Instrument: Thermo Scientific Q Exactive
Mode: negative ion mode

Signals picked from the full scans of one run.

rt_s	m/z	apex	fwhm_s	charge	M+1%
1055	881.049	4.5e5	2	-	-
1055	493.492	4.4e5	2	-	-
1055	803.963	4.1e5	4	2	102
1055	877.978	3.7e5	3	-	-
1055	815.018	3.4e5	2	-	-
1055	262.876	2.8e5	6	-	-
1055	156.928	2.8e5	5	-	-
1055	903.508	5.2e5	2	-	-
1055	899.513	4.7e5	3	-	-
1055	774.975	3.9e5	3	-	-
1055	647.971	3.4e5	4	-	-
1055	645.475	3.1e5	3	-	-
1055	756.980	3.0e5	7	-	-
1055	710.981	2.5e5	3	-	-
1055	967.969	2.2e5	2	-	-
1055	344.811	2.1e5	6	-	-
1055	870.992	1.8e5	5	-	-
1056	657.498	1.6e6	28	-	-
1056	692.973	7.9e5	35	-	-
1056	694.506	5.9e5	7	-	-
1056	932.528	5.5e5	11	-	-
1056	486.983	3.1e5	3	-	-
1056	447.967	3.1e5	2	-	-
1056	840.971	7.4e5	11	-	-
1056	685.978	5.7e5	4	-	-
1056	934.953	5.3e5	2	-	-
1056	673.029	4.7e5	4	-	-
1056	915.486	4.6e5	2	-	-
1056	742.994	4.0e5	1	-	-
1056	882.473	3.4e5	2	-	-
1056	845.466	3.0e5	3	-	-
1056	693.962	2.9e5	3	-	-
1056	673.474	1.8e5	2	-	-
1056	758.967	8.1e5	5	-	-
1056	196.983	4.2e5	6	-	-
1056	143.108	3.5e5	5	-	-
1056	345.221	1.8e5	5	-	-
1057	387.273	1.6e6	3	-	-
1057	510.025	1.2e6	44	-	-
1057	471.009	1.0e6	47	-	-
1057	469.349	7.7e5	2	-	-
1057	140.799	6.9e5	2	-	-
1057	674.539	5.6e5	3	-	-
1057	551.446	3.7e5	5	-	-
1057	534.994	3.4e5	3	-	-
1057	878.962	1.9e5	3	-	-
1057	791.982	1.3e6	30	1	15
1057	799.969	6.5e5	4	-	-
1057	985.510	3.9e5	2	-	-
1057	686.479	3.5e5	2	-	-
1057	226.028	3.0e5	12	-	-
1057	781.004	6.2e5	1	-	-
1057	592.030	5.4e5	3	-	-
1057	718.468	5.2e5	3	-	-
1057	892.028	4.5e5	5	-	-
1057	576.973	3.7e5	2	-	-
1057	751.983	3.4e5	2	-	-
1057	952.496	3.4e5	3	-	-
1057	633.539	3.3e5	2	-	-
1057	723.526	3.1e5	1	-	-
1057	171.028	2.7e5	3	-	-
1057	210.000	2.7e5	5	-	-
1057	469.417	2.4e5	7	-	-
1057	344.812	1.8e5	4	-	-
1058	583.482	5.1e5	5	-	-
1058	387.316	5.0e5	3	-	-
1058	767.982	3.2e5	5	-	-
1058	223.147	9.8e5	5	-	-
1058	305.226	9.2e5	3	-	-
1058	860.938	4.8e5	2	-	-
1058	777.010	3.6e5	4	-	-
1058	612.503	3.5e5	3	-	-
1058	546.475	3.4e5	5	-	-
1058	951.994	6.5e5	1	-	-
1058	852.952	6.0e5	3	-	-
1059	850.525	8.6e5	8	-	-
1059	673.973	5.9e5	4	-	-
1059	981.015	3.3e5	4	-	-
1059	386.784	1.6e6	5	1	8
1059	222.892	9.8e5	2	-	-
1059	304.818	8.6e5	4	-	-
1059	468.707	7.5e5	3	-	-
1059	914.986	5.9e5	5	-	-
1059	594.962	5.5e5	4	-	-
1059	893.953	5.3e5	2	-	-
1059	386.735	5.2e5	4	-	-
1059	818.010	4.8e5	4	-	-
1059	100.010	4.2e5	2	-	-
1059	550.619	4.0e5	3	-	-
1059	157.123	3.6e5	5	-	-
1059	727.521	1.2e6	19	-	-
1059	120.038	6.5e5	9	-	-
1059	829.490	5.2e5	4	-	-
1059	120.035	4.3e5	2	-	-
1059	156.928	2.8e5	3	-	-
1059	776.510	5.8e5	3	-	-
1059	863.006	4.5e5	3	-	-
1059	800.968	3.4e5	3	-	-
1059	511.027	2.7e5	4	-	-
1060	751.482	7.4e5	5	-	-
1060	583.982	4.1e5	5	-	-
1060	712.964	3.8e5	2	-	-
1060	225.994	3.2e5	5	-	-
1060	635.963	6.9e5	5	-	-
1060	905.013	3.5e5	3	-	-
1060	570.959	3.3e5	2	-	-
1060	636.042	2.9e5	4	-	-
1060	469.351	7.2e5	3	-	-
1060	603.974	5.6e5	3	-	-
1060	674.975	3.6e5	5	-	-
1060	643.979	3.4e5	6	-	-
1060	605.018	3.4e5	3	-	-
1060	263.149	1.9e5	4	-	-
1061	387.267	1.6e6	3	1	9
1061	308.031	5.9e5	15	-	-
1061	770.948	4.7e5	5	-	-
1061	554.490	3.7e5	3	-	-
1061	345.220	3.5e5	3	-	-
1061	157.054	3.2e5	2	-	-
1061	646.018	6.7e5	4	-	-
1061	521.970	2.6e5	9	-	-
1061	710.481	6.8e5	8	-	-
1061	551.446	4.1e5	3	-	-
1061	447.967	2.9e5	4	-	-
1062	973.028	6.6e5	4	-	-
1062	644.975	5.9e5	4	-	-
1062	115.076	4.6e5	5	-	-
1062	911.494	4.5e5	3	-	-
1062	805.529	3.8e5	2	-	-
1062	633.538	2.9e5	3	-	-
1062	969.034	1.8e5	6	-	-
1062	563.013	1.1e6	20	-	-
1062	604.516	1.0e6	24	-	-
1062	799.046	8.0e5	8	-	-
1062	141.074	6.9e5	3	-	-
1062	673.974	6.3e5	2	-	-
1062	736.008	6.2e5	2	-	-
1062	899.513	5.6e5	7	-	-
1062	101.061	5.4e5	8	-	-
1062	829.991	5.2e5	2	-	-
1062	874.485	5.0e5	4	-	-
1062	851.026	4.4e5	2	-	-
1062	788.990	4.1e5	1	-	-
1062	792.983	3.2e5	3	-	-
1062	877.977	3.0e5	6	-	-
1062	839.046	2.9e5	3	-	-
1062	766.956	1.8e5	4	-	-
1062	717.045	1.2e6	18	-	-
1062	747.989	6.2e5	9	-	-
1062	881.972	5.7e5	2	-	-
1062	860.996	5.2e5	14	-	-
1062	713.971	4.8e5	2	2	64
1062	952.495	4.2e5	2	-	-
1062	624.984	3.7e5	5	-	-
1062	757.042	3.6e5	2	-	-
1062	992.994	3.5e5	2	-	-
1062	509.988	3.3e5	1	-	-
1062	959.980	2.9e5	2	-	-
1062	794.964	1.9e5	2	-	-
1062	610.970	1.3e6	47	-	-
1062	468.709	8.2e5	3	-	-
1062	986.011	8.2e5	22	-	-
1062	903.509	5.7e5	2	-	-
1062	885.966	4.8e5	2	-	-
1062	823.010	4.4e5	9	-	-
1062	897.498	4.2e5	16	-	-
1063	862.506	8.8e5	5	-	-
1063	141.966	7.9e5	4	-	-
1063	717.966	7.2e5	9	-	-
1063	673.029	5.1e5	3	-	-
1063	922.972	5.1e5	2	-	-
1063	155.033	3.1e5	3	-	-
1063	262.877	1.8e5	5	-	-
1063	714.956	6.0e5	6	-	-
1063	951.995	5.6e5	3	-	-
1063	962.049	5.1e5	6	-	-
1063	810.024	5.0e5	4	-	-
1063	824.996	4.1e5	4	-	-
1063	97.026	3.9e5	2	-	-
1063	526.988	3.2e5	4	-	-
1063	687.020	6.4e5	5	-	-
1063	635.992	5.9e5	7	-	-
1063	143.108	3.4e5	15	-	-
1063	662.010	3.3e5	3	-	-
1063	744.014	3.3e5	4	-	-
1063	509.967	2.9e5	4	-	-
1063	344.812	2.4e5	3	-	-
1063	156.928	2.0e5	2	-	-
1064	143.023	9.7e5	53	-	-
1064	141.144	8.4e5	9	-	-
1064	694.506	8.1e5	5	-	-
1064	669.479	6.5e5	7	-	-
1064	563.514	4.8e5	2	-	-
1064	550.620	4.1e5	4	-	-
1064	570.986	3.8e5	4	-	-
1064	739.501	1.3e6	16	-	-
1064	304.821	9.2e5	2	-	-
1064	932.025	8.4e5	3	1	37
1064	887.031	4.6e5	5	-	-
1064	822.980	4.5e5	5	-	-
1064	803.963	4.3e5	2	-	-
1064	591.993	2.9e5	7	-	-
1064	686.519	1.4e6	18	-	-
1064	809.524	1.0e6	12	-	-
1064	858.011	9.4e5	10	2	54
1064	869.991	7.8e5	14	2	103
1064	940.012	5.3e5	8	-	-
1064	928.033	4.0e5	5	-	-
1064	537.016	4.0e5	3	-	-
1064	511.026	3.5e5	3	-	-
1064	907.000	3.2e5	2	-	-
1064	769.525	3.0e5	2	-	-
1064	682.525	2.0e5	2	-	-
1065	891.024	1.1e6	18	-	-
1065	776.510	9.1e5	4	-	-
1065	612.002	8.2e5	6	-	-
1065	756.542	7.1e5	6	-	-
1065	769.024	6.7e5	6	-	-
1065	472.037	4.9e5	4	-	-
1065	896.019	4.4e5	7	-	-
1065	723.526	3.5e5	6	-	-
1065	387.267	1.6e6	3	1	8
1065	106.041	6.7e5	3	-	-
1065	741.005	5.4e5	5	-	-
1065	944.509	4.8e5	7	-	-
1065	915.987	1.8e5	3	-	-
1065	223.146	1.0e6	2	-	-
1065	305.225	8.8e5	3	-	-
1065	706.487	6.8e5	9	-	-
1065	805.530	4.2e5	2	-	-
1065	469.415	2.9e5	5	-	-
1065	606.942	2.8e5	4	-	-
1065	263.149	1.8e5	5	-	-
1066	862.004	1.4e6	16	1	34
1066	787.989	1.3e6	17	-	-
1066	780.503	1.3e6	13	-	-
1066	674.038	9.8e5	8	-	-
1066	469.350	8.1e5	2	-	-
1066	846.030	6.2e5	5	2	69
1066	915.485	5.6e5	2	-	-
1066	879.546	5.2e5	4	-	-
1066	583.982	4.9e5	2	-	-
1066	633.538	3.8e5	2	-	-
1066	767.983	3.3e5	7	-	-
1066	255.233	3.0e5	6	-	-
1066	776.008	1.4e6	9	1	35
1066	653.003	1.1e6	21	-	-
1066	838.043	1.0e6	6	2	53
1066	944.007	9.0e5	7	-	-
1066	728.022	7.0e5	4	-	-
1066	764.028	7.0e5	7	2	71
1066	817.510	6.5e5	3	-	-
1066	715.540	6.2e5	4	-	-
1066	829.491	5.5e5	6	-	-
1066	955.987	5.4e5	5	-	-
1066	800.470	5.2e5	3	-	-
1066	981.015	4.0e5	1	-	-
1066	923.473	3.9e5	3	-	-
1066	803.963	3.7e5	2	-	-
1066	811.949	3.3e5	3	-	-
1066	849.984	2.4e5	2	-	-
1066	735.007	1.6e6	19	2	47
1066	850.024	1.5e6	15	-	-
1066	880.047	1.2e6	9	-	-
1066	832.984	1.1e6	15	2	61
1066	821.504	9.4e5	5	-	-
1066	797.543	8.7e5	4	-	-
1066	899.012	7.4e5	3	-	-
1066	891.526	7.3e5	2	-	-
1066	973.529	4.5e5	6	-	-
1066	550.620	4.5e5	5	-	-
1066	718.468	4.1e5	5	-	-
1066	522.012	3.4e5	2	-	-
1066	676.992	3.3e5	5	-	-
1066	447.967	3.2e5	6	-	-
1066	619.019	2.0e5	8	-	-
1066	390.000	1.9e5	9	-	-
1066	222.894	9.4e5	2	-	-
1066	805.028	7.1e5	5	-	-
1066	602.977	5.1e5	2	-	-
1066	97.027	3.8e5	1	-	-
1067	807.957	2.9e5	1	-	-
1067	468.706	7.6e5	6	-	-
1067	674.539	4.7e5	2	-	-
1067	223.147	9.3e5	3	-	-
1067	920.046	6.3e5	3	-	-
1067	781.003	5.8e5	1	-	-
1067	726.980	3.4e5	2	-	-
1068	817.009	1.2e6	10	-	-
1068	141.966	8.4e5	9	-	-
1068	723.026	6.4e5	6	-	-
1068	444.985	5.5e5	1	-	-
1068	963.973	4.6e5	3	-	-
1068	774.977	3.5e5	2	-	-
1068	911.994	3.2e5	7	-	-
1068	511.027	3.2e5	2	-	-
1068	344.812	1.9e5	6	-	-
1068	653.505	7.0e5	4	-	-
1068	747.488	6.3e5	5	-	-
1068	144.024	5.2e5	25	-	-
1068	992.994	3.8e5	2	-	-
1068	551.453	3.4e5	3	-	-
1068	825.496	2.6e5	3	-	-
1068	387.275	1.3e6	4	-	-
1068	304.820	8.6e5	5	-	-
1068	469.360	6.3e5	3	-	-
1068	616.998	4.5e5	3	-	-
1068	468.640	2.8e5	2	-	-
1069	583.482	6.0e5	1	-	-
1069	951.995	5.9e5	2	-	-
1069	682.025	4.6e5	9	-	-
1069	504.971	3.9e5	2	-	-
1069	488.984	3.4e5	3	-	-
1069	952.495	3.4e5	1	-	-
1069	509.988	1.9e5	2	-	-
1069	783.995	5.9e5	7	-	-
1069	386.735	5.1e5	5	-	-
1069	736.009	4.0e5	3	-	-
1069	732.016	1.4e6	15	1	51
1069	788.490	6.2e5	6	2	63
1069	553.960	4.0e5	2	-	-
1069	828.990	1.5e6	19	-	-
1069	694.005	1.3e6	18	1	35
1069	624.483	9.6e5	4	-	-
1069	222.893	9.6e5	5	-	-
1069	758.967	9.3e5	5	-	-
1069	919.982	9.2e5	3	-	-
1069	777.009	4.0e5	3	-	-
1069	142.322	3.8e5	2	-	-
1069	139.730	3.5e5	3	-	-
1069	874.484	3.2e5	2	-	-
1069	870.993	3.1e5	2	-	-
1069	893.952	2.9e5	2	-	-
1070	800.967	3.5e5	1	-	-
1070	895.019	1.5e6	18	-	-
1070	635.963	6.2e5	4	-	-
1070	977.021	6.1e5	8	-	-
1070	877.977	4.0e5	5	2	76
1070	854.017	3.3e5	2	-	-
1070	876.970	3.2e5	2	-	-
1070	889.959	3.2e5	4	-	-
1070	570.960	3.0e5	2	-	-
1070	841.470	2.7e5	2	-	-
1070	910.992	9.3e5	6	-	-
1070	934.954	9.2e5	3	-	-
1070	660.990	6.2e5	2	2	47
1070	701.992	5.6e5	3	-	-
1070	725.953	5.3e5	3	1	31
1070	684.951	5.3e5	3	-	-
1070	824.997	5.2e5	3	-	-
1070	632.472	4.8e5	2	-	-
1070	624.982	4.7e5	2	-	-
1070	488.005	3.2e5	2	-	-
1070	652.963	2.8e5	5	-	-
1071	713.972	8.3e5	5	2	46
1071	795.975	7.7e5	3	-	-
1071	606.998	6.8e5	8	-	-
1071	942.941	5.5e5	5	-	-
1071	561.975	4.9e5	6	-	-
1071	265.017	4.6e5	3	-	-
1071	323.002	4.2e5	2	-	-
1071	387.322	3.6e5	3	-	-
1071	402.742	3.4e5	4	-	-
1071	772.015	3.2e5	4	-	-
1071	759.967	3.1e5	3	-	-
1071	542.480	2.9e5	2	-	-
1071	677.466	2.8e5	4	-	-
1071	139.727	2.8e5	3	-	-
1071	930.960	2.5e5	3	-	-
1071	742.954	2.5e5	2	-	-
1071	142.325	2.5e5	3	-	-
1071	845.464	2.3e5	3	-	-
1071	82.003	7.2e5	5	-	-
1071	443.997	6.4e5	5	-	-
1071	305.230	5.8e5	5	-	-
1071	643.950	5.1e5	2	-	-
1071	807.955	4.2e5	3	-	-
1071	721.959	3.9e5	4	-	-
1071	619.989	3.6e5	2	-	-
1071	906.999	3.2e5	2	-	-
1071	958.915	2.8e5	3	-	-
1071	124.002	1.9e5	7	-	-
1071	568.985	1.3e6	6	-	-
1071	852.952	1.2e6	4	1	32
1071	140.951	1.2e6	1	-	-
1071	141.145	8.9e5	5	-	-
1071	742.993	8.5e5	3	2	50
1071	223.149	7.1e5	5	-	-
1071	584.980	7.1e5	4	-	-
1071	338.969	6.7e5	4	-	-
1071	950.927	4.3e5	3	-	-
1071	774.942	4.2e5	1	-	-
1071	811.948	3.8e5	2	-	-
1071	591.469	3.6e5	3	-	-
1071	763.963	3.1e5	3	-	-
1071	595.462	2.8e5	3	-	-
1071	897.947	2.7e5	2	-	-
1072	680.958	1.5e6	4	1	26
1072	631.969	9.2e5	4	-	-
1072	541.979	8.6e5	6	-	-
